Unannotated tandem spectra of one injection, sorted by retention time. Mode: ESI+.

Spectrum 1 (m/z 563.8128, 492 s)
mz,intensity
103.076,999
104.078,157
147.046,173
147.102,248
172.098,155
175.097,180
181.071,162
207.032,179
207.082,196
225.044,239
226.047,157
299.063,198
300.059,153
445.270,155

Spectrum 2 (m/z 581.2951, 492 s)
mz,intensity
103.077,37
105.081,18
115.103,19
133.087,21
147.047,18
225.044,20
245.022,18
285.011,21
299.064,18
342.993,21
539.289,21
578.643,18
579.358,25
581.297,999

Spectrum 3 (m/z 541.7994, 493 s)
mz,intensity
103.076,999
145.068,189
147.048,175
147.101,420
189.093,204
207.029,242
225.042,625
275.148,235
299.059,489
311.098,411
345.193,200
481.177,387
509.251,181
539.276,275

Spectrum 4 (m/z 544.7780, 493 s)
mz,intensity
103.076,257
104.080,44
147.046,34
147.103,57
164.929,35
172.099,39
275.150,34
281.052,36
299.064,64
301.057,52
311.097,34
345.194,34
542.278,35
544.778,999

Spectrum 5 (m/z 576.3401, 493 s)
mz,intensity
89.062,46
97.099,48
103.075,75
147.047,96
147.106,85
225.042,65
239.097,46
275.148,65
281.048,51
519.270,58
520.353,46
545.280,77
574.261,999
574.762,927

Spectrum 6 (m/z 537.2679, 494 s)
mz,intensity
103.019,12
103.074,16
172.101,12
189.098,9
225.045,17
275.143,12
297.193,8
299.064,16
300.060,8
337.197,8
363.176,7
497.277,20
498.288,9
537.270,999

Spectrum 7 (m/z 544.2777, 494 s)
mz,intensity
103.076,40
147.102,54
151.082,32
172.101,32
239.083,35
275.149,35
299.062,42
311.100,66
320.662,30
345.190,39
433.245,39
451.251,35
541.268,45
544.278,999

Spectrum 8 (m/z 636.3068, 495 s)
mz,intensity
103.075,67
133.082,49
281.051,381
282.053,88
283.047,144
299.061,999
300.064,342
301.060,166
302.058,45
451.249,44
496.473,39

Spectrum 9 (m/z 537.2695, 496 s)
mz,intensity
103.076,45
146.074,11
147.047,13
172.102,10
177.044,12
258.830,11
299.063,16
311.101,11
359.028,13
451.242,12
497.276,45
498.277,12
534.401,11
537.269,999

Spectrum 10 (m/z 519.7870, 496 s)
mz,intensity
103.076,999
175.060,412
191.073,385
207.034,288
209.031,336
225.041,746
241.038,355
281.053,326
299.064,336
311.097,355
345.187,393
465.226,299
481.168,374
509.258,318

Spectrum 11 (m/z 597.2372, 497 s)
mz,intensity
103.075,12
177.040,10
281.053,10
282.047,16
283.050,16
300.064,11
301.058,53
302.065,23
345.192,11
363.200,12
407.226,11
451.255,18
581.566,10
597.237,999

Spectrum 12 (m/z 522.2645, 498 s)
mz,intensity
103.076,118
163.060,46
275.153,43
299.063,110
319.169,46
345.187,73
363.201,44
371.063,48
433.242,50
434.251,44
481.160,49
509.266,42
519.269,61
522.264,999

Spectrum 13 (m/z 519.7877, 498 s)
mz,intensity
103.075,999
147.050,384
149.042,378
181.074,287
199.094,555
207.032,321
225.040,598
226.040,418
227.022,354
299.061,348
389.226,411
421.197,291
465.228,361
509.262,314

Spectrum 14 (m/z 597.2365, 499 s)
mz,intensity
89.062,33
103.075,112
147.102,27
162.108,29
210.053,29
232.125,29
261.865,29
283.052,51
284.050,42
299.060,43
301.058,50
359.025,39
453.260,34
597.240,999

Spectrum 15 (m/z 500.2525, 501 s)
mz,intensity
101.061,80
103.077,181
123.060,54
163.061,55
172.097,120
186.113,105
225.047,58
231.119,59
241.034,58
254.100,70
345.190,56
465.237,56
481.171,95
500.251,999

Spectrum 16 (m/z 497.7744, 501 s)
mz,intensity
103.076,999
129.057,409
147.048,367
186.115,575
207.089,307
225.043,424
254.104,322
268.114,314
275.149,371
299.058,522
311.101,409
465.230,322
481.178,379
495.277,530

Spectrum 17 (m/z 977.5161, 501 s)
mz,intensity
103.076,106
104.079,34
147.105,85
157.095,35
164.064,32
191.071,33
191.127,30
225.048,41
251.060,36
251.115,49
307.268,37
780.565,43
974.561,54
977.515,999

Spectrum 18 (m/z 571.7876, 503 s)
mz,intensity
89.063,198
103.076,999
129.072,291
145.075,171
147.103,369
225.044,334
318.256,171
319.176,266
341.015,269
359.030,359
379.725,173
451.267,168
495.284,233
496.289,183

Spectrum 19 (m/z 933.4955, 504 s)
mz,intensity
58.896,23
103.077,89
133.087,21
147.103,29
149.112,21
151.080,18
207.088,18
208.089,22
251.120,28
319.175,24
340.176,20
341.021,18
930.542,26
933.499,999

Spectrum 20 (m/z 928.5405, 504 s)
mz,intensity
103.077,999
147.052,119
147.104,636
155.075,88
159.104,177
163.062,109
184.075,100
207.089,345
225.050,110
251.118,254
265.081,113
295.146,113
339.172,105
928.543,625

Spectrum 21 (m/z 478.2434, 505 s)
mz,intensity
103.082,320
107.087,149
139.082,158
147.105,146
155.074,188
157.099,153
161.102,160
207.040,197
211.145,151
288.164,156
307.109,260
345.194,184
346.206,165
478.242,999

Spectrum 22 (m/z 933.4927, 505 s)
mz,intensity
103.077,166
146.982,37
147.104,71
164.067,34
253.077,29
281.248,30
309.281,30
451.259,27
541.327,36
929.532,30
930.521,38
930.538,29
931.526,29
933.495,999

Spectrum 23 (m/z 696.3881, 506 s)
mz,intensity
103.076,999
124.091,319
147.048,300
147.104,651
173.099,361
207.086,303
225.044,556
311.262,313
363.204,341
465.235,329
509.258,364
597.312,329
641.332,303
693.501,361

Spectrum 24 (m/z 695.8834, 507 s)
mz,intensity
103.076,814
147.047,355
147.103,999
163.000,358
225.044,314
261.027,286
275.152,355
295.088,267
297.048,299
344.980,267
363.191,336
363.220,446
421.247,286
692.321,280

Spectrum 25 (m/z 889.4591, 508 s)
mz,intensity
103.075,72
104.081,45
147.103,33
151.091,16
189.097,16
211.051,19
229.012,19
251.108,17
266.993,17
806.567,45
883.384,17
886.522,19
887.395,21
889.461,999

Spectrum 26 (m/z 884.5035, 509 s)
mz,intensity
103.076,999
147.101,571
148.106,139
207.088,385
225.044,447
235.098,280
251.110,139
295.140,209
305.986,230
306.982,155
337.185,172
338.190,145
882.910,193
884.511,436

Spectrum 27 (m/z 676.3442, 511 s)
mz,intensity
103.074,411
135.118,119
155.013,116
184.073,396
266.287,119
311.256,772
312.262,302
364.260,101
407.218,119
583.315,116
674.013,118
674.348,123
674.680,113
676.344,999

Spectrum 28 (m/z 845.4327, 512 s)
mz,intensity
89.059,41
103.074,75
148.101,46
186.091,24
207.084,24
253.059,24
283.024,32
299.056,24
305.143,24
359.031,26
521.281,23
699.514,23
843.462,23
845.429,999

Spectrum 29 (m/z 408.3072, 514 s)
mz,intensity
94.027,361
108.042,181
140.072,127
149.081,137
150.091,137
164.105,310
179.124,133
192.136,284
206.152,159
212.010,155
248.162,152
250.179,999
251.180,221
266.175,370

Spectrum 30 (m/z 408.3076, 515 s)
mz,intensity
94.029,98
108.042,82
122.056,143
137.080,136
164.105,174
178.120,410
192.136,132
193.141,100
206.153,168
221.174,125
248.161,130
250.177,999
251.177,117
266.171,390

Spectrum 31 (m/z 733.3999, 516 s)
mz,intensity
103.075,80
147.101,41
151.084,49
184.074,999
185.077,57
299.061,39
549.485,40
550.484,32

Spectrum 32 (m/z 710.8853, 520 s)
mz,intensity
103.076,999
104.077,216
129.072,120
147.047,345
147.103,356
148.106,115
151.086,230
173.095,151
184.073,374
191.128,113
225.040,164
299.061,167
566.548,136
567.553,160

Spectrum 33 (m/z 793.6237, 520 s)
mz,intensity
150.088,81
164.106,97
178.120,129
184.074,144
192.135,115
206.151,196
220.166,166
221.175,903
222.178,122
250.177,999
251.180,96
266.173,314
362.304,87
363.305,67

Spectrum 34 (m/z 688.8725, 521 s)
mz,intensity
103.076,999
104.079,220
115.077,187
133.086,219
147.049,289
147.102,652
151.084,217
173.096,241
184.073,855
191.075,180
225.043,177
299.061,421
300.062,189
671.320,247

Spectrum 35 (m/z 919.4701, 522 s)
mz,intensity
103.075,56
147.045,28
147.101,56
148.048,26
159.101,23
191.074,25
225.046,25
226.040,28
227.041,23
781.545,30
915.516,30
916.508,51
917.516,22
919.470,999

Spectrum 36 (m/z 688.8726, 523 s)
mz,intensity
103.075,999
133.087,265
147.050,293
147.101,374
151.085,290
173.098,250
184.072,848
195.117,154
207.086,154
225.045,210
281.050,205
299.061,202
300.062,161
323.096,162

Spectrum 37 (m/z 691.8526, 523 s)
mz,intensity
103.076,162
104.080,50
147.047,60
147.102,79
151.085,55
184.074,371
191.128,40
195.112,59
299.059,72
300.063,40
451.253,41
549.518,59
599.212,47
691.852,999

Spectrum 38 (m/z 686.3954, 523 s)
mz,intensity
95.084,231
103.019,251
103.076,999
115.078,186
118.080,179
145.069,180
147.046,422
147.102,543
151.085,332
184.074,582
225.042,259
281.045,229
299.059,614
405.206,209

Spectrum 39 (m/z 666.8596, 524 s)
mz,intensity
103.075,999
129.073,153
147.047,333
147.102,426
149.041,140
151.084,220
173.097,151
226.043,129
235.154,135
249.079,143
281.051,241
299.061,311
345.188,153
523.469,256

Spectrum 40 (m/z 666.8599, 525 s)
mz,intensity
103.076,999
147.046,384
147.102,610
149.046,154
151.084,281
173.098,156
189.093,308
195.109,183
235.154,175
299.062,446
300.063,167
325.077,153
451.250,163
523.476,155

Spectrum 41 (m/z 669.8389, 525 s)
mz,intensity
103.075,208
129.074,32
147.047,48
147.103,95
151.084,68
173.101,50
177.116,31
191.128,43
237.077,31
249.081,48
281.053,40
407.223,39
433.239,34
669.840,999

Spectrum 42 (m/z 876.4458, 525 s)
mz,intensity
103.077,173
147.103,114
159.099,45
177.039,47
184.067,42
191.076,42
207.085,61
231.120,40
305.983,59
697.901,40
721.484,40
821.083,46
872.489,73
876.445,999

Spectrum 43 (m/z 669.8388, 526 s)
mz,intensity
103.076,242
129.073,37
147.102,127
151.085,46
173.102,30
275.146,42
281.053,32
299.062,69
389.214,36
407.225,35
434.250,33
539.295,37
599.211,30
669.838,999

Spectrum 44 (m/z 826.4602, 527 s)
mz,intensity
103.075,999
133.086,134
147.047,275
147.102,575
159.102,126
191.071,146
207.033,265
207.084,131
225.044,638
249.078,177
295.102,269
313.112,205
824.917,130
826.459,737

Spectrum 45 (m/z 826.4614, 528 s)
mz,intensity
103.076,999
104.079,221
133.086,173
147.048,219
147.102,533
191.075,189
207.032,246
225.044,729
226.042,236
249.081,182
295.104,212
313.113,200
824.423,200
826.462,964

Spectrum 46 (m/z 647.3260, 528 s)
mz,intensity
103.075,154
147.102,89
151.084,31
173.097,48
225.045,28
281.050,29
282.049,28
299.062,51
389.214,35
433.236,43
451.255,35
599.222,29
627.301,28
647.324,999

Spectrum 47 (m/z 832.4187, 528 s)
mz,intensity
103.075,173
104.078,41
147.050,46
147.101,113
151.083,39
179.125,39
184.075,58
209.032,41
225.043,45
281.048,35
407.220,37
828.458,37
830.434,155
832.419,999

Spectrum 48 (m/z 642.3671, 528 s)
mz,intensity
103.075,999
147.047,463
147.101,525
149.046,186
173.098,357
189.093,254
191.072,231
225.043,330
281.052,226
299.060,489
301.061,232
323.097,203
325.073,182
407.228,312

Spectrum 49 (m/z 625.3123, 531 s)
mz,intensity
103.076,81
393.967,32
475.991,42
477.987,46
540.004,131
558.014,77
622.027,999
623.029,293
625.311,603

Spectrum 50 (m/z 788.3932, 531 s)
mz,intensity
103.076,41
147.104,33
184.074,999
185.076,117
186.079,46
601.512,35
784.581,54
785.580,46
788.391,216

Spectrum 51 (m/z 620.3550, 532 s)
mz,intensity
103.075,291
147.048,113
289.943,92
299.062,129
331.953,182
393.968,196
413.978,132
415.970,104
455.987,252
475.992,213
477.989,359
540.005,999
541.005,115
558.014,378

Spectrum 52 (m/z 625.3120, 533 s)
mz,intensity
103.076,61
173.101,35
393.970,37
475.993,33
477.987,51
540.004,127
541.008,39
558.013,56
622.028,999
623.031,311
625.313,546

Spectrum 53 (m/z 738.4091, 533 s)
mz,intensity
103.076,999
133.087,143
147.048,231
147.102,421
207.033,308
225.043,972
226.046,239
237.080,334
249.081,155
251.111,178
255.089,143
295.103,222
313.115,244
738.409,885

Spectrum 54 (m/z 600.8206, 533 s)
mz,intensity
103.075,999
147.046,347
147.067,176
147.103,277
149.044,272
151.085,166
207.089,188
225.043,163
281.051,298
299.063,487
345.191,278
363.200,165
597.309,154
598.307,154

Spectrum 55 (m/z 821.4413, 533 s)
mz,intensity
103.076,999
115.075,118
117.091,119
133.085,105
147.048,241
147.102,401
151.085,176
163.060,125
224.061,108
299.058,125
325.076,153
363.201,107
407.223,120
819.545,127

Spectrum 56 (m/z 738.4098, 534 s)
mz,intensity
103.076,999
133.085,129
147.047,158
147.103,259
184.074,219
191.070,162
207.033,205
207.088,114
208.031,120
225.044,583
237.079,171
295.101,258
313.114,137
738.411,497

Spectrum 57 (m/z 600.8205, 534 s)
mz,intensity
103.075,999
147.047,296
147.102,278
149.045,188
151.084,178
163.061,149
237.080,149
282.050,128
299.062,345
300.063,120
345.187,171
363.199,130
391.210,138
597.308,125

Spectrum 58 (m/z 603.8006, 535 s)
mz,intensity
103.075,97
104.079,38
147.101,55
149.044,20
151.043,25
299.061,52
319.174,27
323.097,21
345.188,25
389.211,43
495.274,21
555.190,24
597.310,37
603.800,999

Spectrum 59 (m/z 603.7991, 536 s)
mz,intensity
103.077,139
104.079,23
147.101,65
167.054,36
207.032,27
281.052,32
299.061,42
300.054,25
355.062,22
407.225,30
556.191,30
595.227,22
597.307,33
603.800,999

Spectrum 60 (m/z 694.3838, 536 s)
mz,intensity
103.075,844
147.046,259
147.102,485
184.074,315
207.086,188
225.043,999
226.044,135
237.079,283
249.080,141
251.112,140
281.105,181
295.102,287
313.111,175
694.384,464

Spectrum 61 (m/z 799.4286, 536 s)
mz,intensity
103.076,999
133.085,154
147.046,228
147.102,457
207.087,150
249.078,145
281.105,133
355.069,974
356.070,286
357.068,384
371.065,166
495.278,175
685.362,150
799.428,211

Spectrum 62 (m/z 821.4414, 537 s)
mz,intensity
103.076,999
147.103,627
175.060,224
275.145,215
359.028,217
363.199,236
371.066,203
407.228,227
451.250,199
452.259,210
495.266,222
539.296,260
540.303,189
818.459,232

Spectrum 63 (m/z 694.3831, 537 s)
mz,intensity
103.075,949
147.047,251
147.102,598
159.102,127
184.073,350
207.034,183
207.087,132
225.042,999
226.043,232
237.079,363
251.111,153
281.105,137
295.101,245
694.384,370

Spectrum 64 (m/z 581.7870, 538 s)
mz,intensity
103.075,131
147.068,31
147.107,33
149.045,49
167.058,31
281.050,32
287.162,30
299.061,68
301.158,35
345.186,38
389.217,41
553.280,41
555.186,30
581.786,999

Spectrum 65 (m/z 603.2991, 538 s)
mz,intensity
103.074,167
147.102,74
149.046,59
181.070,52
225.042,62
235.161,53
299.064,78
389.214,70
407.222,64
408.222,59
451.247,58
477.279,55
599.210,60
603.298,999

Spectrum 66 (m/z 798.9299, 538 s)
mz,intensity
103.076,999
115.075,201
147.102,860
151.085,256
181.071,212
184.072,263
189.095,210
319.177,192
359.026,290
407.221,256
495.275,235
553.390,203
796.513,205
797.380,207

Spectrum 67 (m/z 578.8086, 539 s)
mz,intensity
103.021,179
103.075,999
147.048,345
147.102,320
149.044,449
167.056,236
177.094,183
189.095,225
191.130,173
225.040,215
237.078,268
281.051,357
299.062,460
555.188,293

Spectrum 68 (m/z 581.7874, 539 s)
mz,intensity
103.076,132
115.087,47
147.065,37
147.102,47
149.044,61
151.085,43
225.042,51
299.062,64
433.249,31
523.217,32
554.209,28
555.187,62
579.352,33
581.788,999

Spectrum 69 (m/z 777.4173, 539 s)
mz,intensity
103.076,999
117.093,113
146.981,144
147.049,126
147.102,354
163.060,112
184.073,210
225.043,108
237.081,102
309.278,143
407.225,185
590.521,136
671.331,116
777.412,143

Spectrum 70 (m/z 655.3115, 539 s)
mz,intensity
103.075,20
147.045,10
147.100,13
149.044,10
151.085,9
225.043,10
226.043,9
227.041,10
238.083,9
239.074,12
363.200,11
407.226,15
415.037,11
655.313,999

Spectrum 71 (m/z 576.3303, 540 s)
mz,intensity
103.076,999
133.088,183
145.067,126
147.047,374
181.070,134
207.089,158
233.117,163
275.149,134
281.053,181
299.061,378
407.224,116
408.233,112
477.275,119
511.165,117

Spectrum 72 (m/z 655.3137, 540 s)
mz,intensity
103.076,28
133.085,10
147.101,32
208.043,10
208.088,9
225.045,8
227.041,8
240.082,12
363.188,13
364.208,8
407.229,14
495.280,14
539.314,11
655.314,999

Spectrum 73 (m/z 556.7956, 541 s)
mz,intensity
103.075,999
147.046,145
147.104,205
149.044,369
167.053,161
207.085,114
225.040,188
237.079,142
299.063,376
301.060,149
345.186,138
363.193,135
554.395,143
555.187,172

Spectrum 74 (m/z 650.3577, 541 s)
mz,intensity
103.076,889
147.050,350
147.100,401
191.072,333
207.032,399
207.087,371
225.042,999
227.025,193
237.078,453
281.107,238
319.173,191
648.547,188
648.735,205
650.355,355

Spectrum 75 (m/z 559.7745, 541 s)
mz,intensity
103.076,101
147.066,45
167.057,80
199.099,33
231.126,30
243.120,35
275.147,39
297.047,34
299.058,46
319.173,36
389.214,36
481.163,33
555.179,47
559.773,999

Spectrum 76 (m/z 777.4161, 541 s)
mz,intensity
95.084,151
103.076,999
104.077,207
133.088,184
146.982,149
147.103,524
184.075,210
207.089,141
225.040,157
309.281,257
363.196,157
589.514,273
590.515,169
637.553,197

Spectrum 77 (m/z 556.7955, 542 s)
mz,intensity
103.076,999
133.087,206
147.046,255
149.044,351
163.062,219
207.083,181
237.079,274
275.145,247
281.051,270
299.059,459
300.058,213
319.173,219
363.202,189
479.198,199

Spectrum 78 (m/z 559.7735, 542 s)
mz,intensity
103.075,150
133.067,34
149.045,63
169.037,34
177.096,35
275.156,42
299.061,43
301.066,38
363.193,46
481.170,42
509.250,35
523.216,46
525.188,35
559.775,999

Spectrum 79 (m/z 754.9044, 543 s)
mz,intensity
103.075,163
133.100,43
146.982,45
147.102,102
184.074,999
207.087,51
359.026,62
361.272,180
362.277,48
363.198,52
389.303,59
392.292,54
611.538,49
752.602,40

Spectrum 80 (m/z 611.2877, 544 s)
mz,intensity
77.007,9
95.088,9
103.077,11
147.103,8
165.114,26
173.102,8
200.927,8
227.043,8
270.071,9
344.103,10
355.070,11
583.328,9
609.319,9
611.288,999

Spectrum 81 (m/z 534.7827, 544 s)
mz,intensity
103.076,999
147.047,276
149.045,380
150.048,263
181.070,345
189.094,274
225.042,239
237.083,250
281.053,332
299.061,967
300.056,239
319.171,250
345.193,447
509.252,235

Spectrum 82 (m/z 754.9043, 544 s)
mz,intensity
86.096,41
103.076,166
147.103,39
184.073,999
185.073,35
307.300,35
319.175,43
361.273,183
362.274,54
363.203,52
392.291,52
570.523,38
611.539,48
612.541,35

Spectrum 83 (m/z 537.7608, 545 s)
mz,intensity
103.076,116
147.104,53
149.045,66
163.059,73
167.057,61
172.097,58
226.047,53
231.116,59
281.059,54
299.061,50
319.174,76
347.184,45
363.200,90
537.760,999

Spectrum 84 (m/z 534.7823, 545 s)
mz,intensity
103.076,999
149.046,354
163.059,212
167.058,205
189.095,203
225.040,263
237.080,339
275.144,224
281.049,336
299.062,384
300.061,233
301.161,205
389.210,208
465.222,194

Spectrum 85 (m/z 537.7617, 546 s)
mz,intensity
77.007,46
101.061,50
149.046,92
179.009,43
199.097,46
237.077,42
254.098,44
283.258,44
285.004,40
299.060,57
300.061,44
481.194,41
535.321,48
537.762,999

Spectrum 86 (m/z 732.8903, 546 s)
mz,intensity
103.076,89
124.999,47
147.103,37
184.074,999
185.076,61
550.551,32

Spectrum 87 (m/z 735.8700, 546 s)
mz,intensity
103.075,152
147.102,75
184.074,815
185.077,101
299.062,36
319.173,52
361.269,52
363.200,76
549.486,41
550.487,35
627.301,59
732.595,33
733.711,35
735.869,999

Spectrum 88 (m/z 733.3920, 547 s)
mz,intensity
103.077,107
147.103,65
184.074,999
185.077,104

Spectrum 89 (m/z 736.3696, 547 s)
mz,intensity
103.075,226
133.085,63
147.102,88
151.081,62
184.073,999
185.076,136
186.079,58
237.077,56
319.170,93
361.272,72
363.198,61
549.491,53
734.345,94
736.368,800

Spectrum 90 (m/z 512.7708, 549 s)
mz,intensity
103.074,763
115.083,323
147.062,357
147.099,531
149.045,479
172.098,906
186.113,357
225.042,593
231.117,344
275.151,368
281.049,545
285.007,378
299.060,999
319.173,323

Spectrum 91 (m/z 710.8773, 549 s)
mz,intensity
103.075,999
147.101,686
163.062,237
175.060,221
184.075,288
191.131,223
207.085,340
209.137,230
231.122,347
251.113,298
341.017,268
371.062,275
553.278,230
583.275,225

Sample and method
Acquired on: maXis
Study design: Background analysis of catchall buccal swabs, run without human sample material, to characterise chemical background from the swab itself. Swab extracts and zero-volume injections were analysed by positive-mode LC-MS/MS.
Sample: run type: blank; method: C18 reversed phase, positive mode, LC-MS/MS, maXis Impact
Title: Swab background analysis of catchall buccal swabs
Accession: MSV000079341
